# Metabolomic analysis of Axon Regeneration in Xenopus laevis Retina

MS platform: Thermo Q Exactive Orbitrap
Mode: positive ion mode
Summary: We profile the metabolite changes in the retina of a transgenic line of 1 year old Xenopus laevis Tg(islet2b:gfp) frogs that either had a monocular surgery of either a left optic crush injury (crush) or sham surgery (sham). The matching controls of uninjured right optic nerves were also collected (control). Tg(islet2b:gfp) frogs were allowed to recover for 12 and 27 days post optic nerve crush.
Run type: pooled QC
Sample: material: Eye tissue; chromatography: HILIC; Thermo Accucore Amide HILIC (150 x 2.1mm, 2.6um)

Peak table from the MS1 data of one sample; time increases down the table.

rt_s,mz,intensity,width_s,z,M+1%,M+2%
298,137.9478,3.5e4,6,-,-,-
299,265.1105,2.6e5,9,-,-,-
299,203.2221,2.5e5,4,-,-,-
299,96.9219,1.6e5,3,-,-,-
299,80.9481,1.5e5,2,-,-,-
299,243.1822,1.1e5,3,-,-,-
299,590.3192,9.7e4,9,-,-,-
299,233.0774,7.5e4,3,-,-,-
299,82.9452,6.8e4,10,-,-,-
299,112.8955,5.8e4,3,-,-,-
299,98.9189,4.5e4,3,-,-,-
299,277.1034,4.4e4,4,-,-,-
300,90.9768,2.2e5,2,-,-,-
300,182.0851,1.4e5,3,-,-,-
300,106.9505,7.7e4,3,-,-,-
300,120.9659,3.4e4,4,-,-,-
303,606.2930,3.1e4,8,1,49,-
303,265.1104,2.0e5,5,-,-,-
303,196.0031,8.3e4,3,-,-,-
303,134.1170,8.3e4,7,-,-,-
303,198.0589,7.4e4,6,-,-,-
303,164.1274,6.7e4,6,-,-,-
303,120.9658,6.3e4,6,-,-,-
303,133.1048,6.0e4,4,-,-,-
303,112.8955,5.8e4,6,-,-,-
303,298.3089,5.5e4,9,-,-,-
303,141.1015,5.3e4,5,-,-,-
303,168.1124,5.3e4,6,-,-,-
303,95.0241,5.1e4,7,-,-,-
303,176.1636,4.1e4,6,-,-,-
303,277.1034,3.9e4,9,-,-,-
303,345.2053,3.7e4,16,-,-,-
303,152.1175,3.7e4,6,-,-,-
303,157.0965,3.7e4,5,-,-,-
303,181.0275,3.2e4,7,-,-,-
303,219.1230,3.0e4,10,-,-,-
304,87.0920,2.5e5,5,-,-,-
304,121.0161,2.2e5,9,1,4,10
306,111.0915,2.1e5,7,-,-,-
306,106.9504,2.1e5,6,-,-,-
